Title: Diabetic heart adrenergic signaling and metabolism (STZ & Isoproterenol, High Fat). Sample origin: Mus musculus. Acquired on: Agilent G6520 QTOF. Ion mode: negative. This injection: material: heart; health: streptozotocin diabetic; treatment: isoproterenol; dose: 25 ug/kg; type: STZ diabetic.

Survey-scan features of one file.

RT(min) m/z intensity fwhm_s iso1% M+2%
1.61 626.515 1.2e4 30 40 -
1.64 122.964 4.3e3 15 - -
1.66 345.082 4.5e3 9 21 45
1.67 247.036 4.8e3 9 - -
1.87 554.325 1.2e4 18 31 -
1.89 626.333 1.8e4 19 38 -
1.89 628.316 1.4e4 16 36 17
1.89 437.242 1.3e4 22 27 50
1.89 530.291 7.7e3 17 36 40
1.89 481.227 6.3e3 17 36 25
1.89 409.227 6.0e3 17 26 -
1.91 556.311 1.1e4 15 32 25
1.91 578.321 6.4e3 20 42 90
1.91 727.978 5.8e3 18 20 -
1.92 602.294 1.6e4 21 34 52
1.92 552.302 5.4e3 17 46 -
1.94 627.515 9.4e3 15 - -
1.96 995.990 3.4e4 17 24 5
1.96 389.247 1.5e4 18 27 -
1.96 463.294 5.5e3 18 38 -
1.99 309.217 2.8e4 15 27 -
1.99 303.226 1.3e4 14 24 -
1.99 401.271 6.2e3 6 - -
1.99 305.241 5.1e3 15 29 -
1.99 227.196 5.0e3 14 23 -
2.00 415.293 2.1e4 18 - -
2.00 327.225 2.1e4 16 26 -
2.00 121.038 1.6e4 15 - -
2.00 329.242 1.6e4 14 24 -
2.00 311.230 4.8e3 15 30 -
2.02 413.281 3.9e4 19 28 -
2.02 59.013 2.7e4 19 - -
2.02 283.255 2.3e4 16 - -
2.02 461.282 1.9e4 19 34 -
2.02 590.539 1.7e4 15 44 19
2.02 285.216 1.1e4 13 21 -
2.02 445.178 1.0e4 20 33 -
2.02 331.257 7.1e3 14 25 -
2.02 416.291 5.7e3 10 - -
2.04 253.211 1.7e4 13 18 -
2.04 336.320 1.4e4 13 - -
2.04 619.572 4.8e3 14 - -
2.05 281.242 2.7e5 14 19 -
2.05 279.227 2.3e5 14 19 -
2.05 255.227 1.0e5 14 17 2
2.05 473.209 4.3e3 17 36 -
2.07 284.259 4.4e3 16 - -
2.09 634.600 4.7e3 11 51 -
2.09 337.319 4.4e3 13 - -
2.10 223.023 1.5e4 10 21 13
2.10 405.148 1.2e4 13 39 16
2.10 618.569 1.1e4 14 - -
2.10 239.054 1.0e4 11 26 -
2.10 650.560 1.0e4 9 - -
2.10 165.037 1.0e4 10 17 9
2.10 701.532 8.9e3 12 - -
2.10 297.040 8.9e3 10 33 -
2.10 641.558 7.9e3 10 - -
2.10 307.257 5.2e3 14 26 -
2.10 371.058 4.8e3 10 30 -
2.10 285.092 4.7e3 11 - -
2.10 646.598 4.3e3 10 42 -
2.12 652.519 8.7e3 7 - -
2.14 680.547 1.3e4 9 - -
2.14 849.490 4.2e3 3 71 25
2.15 626.515 6.8e4 7 - -
2.15 792.528 3.8e4 8 - -
2.15 391.249 1.6e4 25 24 -
2.15 872.572 1.1e4 9 59 45
2.15 794.557 9.4e3 10 59 -
2.15 793.554 9.1e3 7 - -
2.15 821.609 7.6e3 8 58 45
2.15 870.555 6.9e3 7 56 -
2.15 258.069 6.3e3 10 - -
2.15 302.059 5.9e3 17 - -
2.15 631.480 5.8e3 8 - -
2.15 748.511 5.1e3 10 58 -
2.15 847.597 4.3e3 12 - -
2.17 629.473 3.6e4 6 - -
2.17 703.493 2.5e4 13 52 57
2.17 393.259 6.6e3 10 - -
2.19 657.504 3.6e4 9 - -
2.20 655.489 1.6e5 11 - -
2.20 656.510 6.1e4 6 - -
2.20 670.576 2.5e4 15 47 46
2.20 678.532 1.4e4 11 - -
2.20 729.510 6.5e3 14 52 77
2.22 653.478 2.3e5 9 - -
2.25 959.955 4.7e3 15 - -
2.30 684.583 4.3e4 15 43 27
2.30 982.971 2.1e4 15 24 6
2.30 659.552 6.0e3 7 - -
2.32 955.953 5.3e5 15 19 33
2.32 682.571 5.4e4 14 - -
2.32 679.504 4.0e4 9 46 97
2.32 683.561 2.8e4 13 - -
2.32 119.033 1.8e4 32 - -
2.32 642.544 9.4e3 10 47 40
2.32 134.891 7.8e3 14 - -
2.32 116.926 5.1e3 14 - -
2.32 709.536 5.1e3 13 45 -
2.34 441.123 3.1e4 10 32 46
2.34 614.516 1.8e4 9 43 44
2.34 640.531 7.5e3 8 67 -
2.34 211.074 5.9e3 9 16 -
2.34 709.927 5.4e3 16 20 -
2.34 321.068 4.3e3 8 26 46
2.35 93.032 4.7e3 9 - -
2.35 367.235 4.7e3 4 - -
2.37 604.292 8.4e4 3 29 -
2.37 264.154 2.4e4 6 16 -
2.37 313.090 6.9e3 6 - -
2.37 593.358 6.8e3 4 56 -
2.37 592.352 6.3e3 6 73 -
2.39 552.298 4.9e4 7 31 -
2.39 121.037 2.4e4 5 - -
2.39 528.296 9.7e3 6 34 -
2.39 327.225 9.1e3 6 20 -
2.39 1097.615 6.6e3 7 59 56
2.39 1169.616 5.9e3 4 - -
2.40 626.334 2.4e5 5 34 31
2.40 481.226 2.5e4 5 29 -
2.40 598.304 1.5e4 5 33 -
2.40 504.299 1.4e4 8 32 -
2.40 566.315 1.0e4 4 - -
2.40 976.548 7.0e3 6 47 26
2.40 513.215 6.8e3 5 - -
2.40 506.314 6.1e3 8 - -
2.40 1121.638 5.7e3 6 61 -
2.40 457.225 5.7e3 7 - -
2.40 507.241 5.4e3 5 - -
2.40 1125.642 5.3e3 7 58 45
2.42 578.331 7.8e4 5 33 61
2.42 433.226 1.3e4 7 24 -
2.42 1004.578 4.3e3 5 67 30
2.44 554.333 2.3e5 6 29 -
2.44 582.365 1.8e5 7 30 -
2.44 556.315 8.5e4 7 28 -
2.44 480.299 4.6e4 8 29 6
2.44 409.227 4.0e4 7 23 5
2.44 435.242 1.8e4 8 25 -
2.44 494.314 1.0e4 7 29 -
2.44 152.992 5.6e3 8 - -
2.44 464.278 5.5e3 8 - -
2.44 538.338 5.2e3 7 35 -
2.45 530.291 7.3e4 10 26 35
2.45 584.349 6.3e4 8 28 7
2.45 437.258 3.9e4 8 24 5
2.45 508.330 3.5e4 8 27 6
2.45 463.273 9.5e3 8 - -
2.45 568.350 8.0e3 5 34 -
2.45 932.580 7.6e3 6 52 17
2.45 1053.643 6.3e3 7 59 52
2.45 459.241 5.4e3 10 48 -
2.45 904.548 5.3e3 7 45 -
2.45 1077.671 4.9e3 6 53 38
2.45 590.297 4.6e3 9 35 -
2.47 558.320 7.1e4 11 29 34
2.47 522.345 7.0e3 9 35 -
2.54 111.017 1.6e4 15 - -
2.65 498.920 1.0e4 6 12 6
2.75 302.059 2.0e4 32 - -
2.77 489.266 7.8e3 8 34 -
2.78 279.032 2.0e4 25 13 34
2.78 243.056 1.1e4 28 - -
2.78 304.056 7.2e3 32 18 -
2.83 134.044 3.3e4 33 8 -
2.87 326.103 1.1e4 30 17 -
2.87 207.064 5.8e3 90 - -
2.90 582.224 2.0e4 13 30 41
2.92 524.267 4.2e5 11 29 9
2.92 327.225 1.4e4 12 30 -
2.92 473.271 8.8e3 7 30 -
2.92 1049.539 7.9e3 9 64 29
2.92 266.083 7.5e3 30 17 -
2.92 405.147 7.0e3 83 - -
2.95 121.026 7.5e3 10 - -
2.97 421.218 3.5e5 8 22 8
2.97 500.267 5.3e4 12 29 9
2.98 460.273 4.5e3 12 39 -
3.02 462.289 1.3e4 13 - -
3.03 865.483 1.4e4 10 68 -
3.03 412.958 4.4e3 9 - -
3.05 368.968 3.3e4 8 7 -
3.05 478.283 2.7e4 13 30 -
3.05 476.268 2.7e4 13 31 -
3.05 436.273 2.1e4 13 27 6
3.08 452.268 4.1e4 14 25 5
3.08 463.289 4.2e3 15 - -
3.10 293.172 1.9e4 8 16 5
3.10 841.484 5.4e3 10 54 -
3.12 465.295 4.9e4 9 33 12
3.13 480.299 7.5e4 17 26 6
3.13 464.304 1.3e4 19 - -
3.13 309.167 5.7e3 9 16 -
3.13 538.254 4.8e3 16 36 51
3.15 287.154 5.1e3 42 18 -
3.15 353.196 4.4e3 10 21 -
3.17 279.155 4.8e3 9 18 -
3.18 817.485 3.9e4 12 52 -
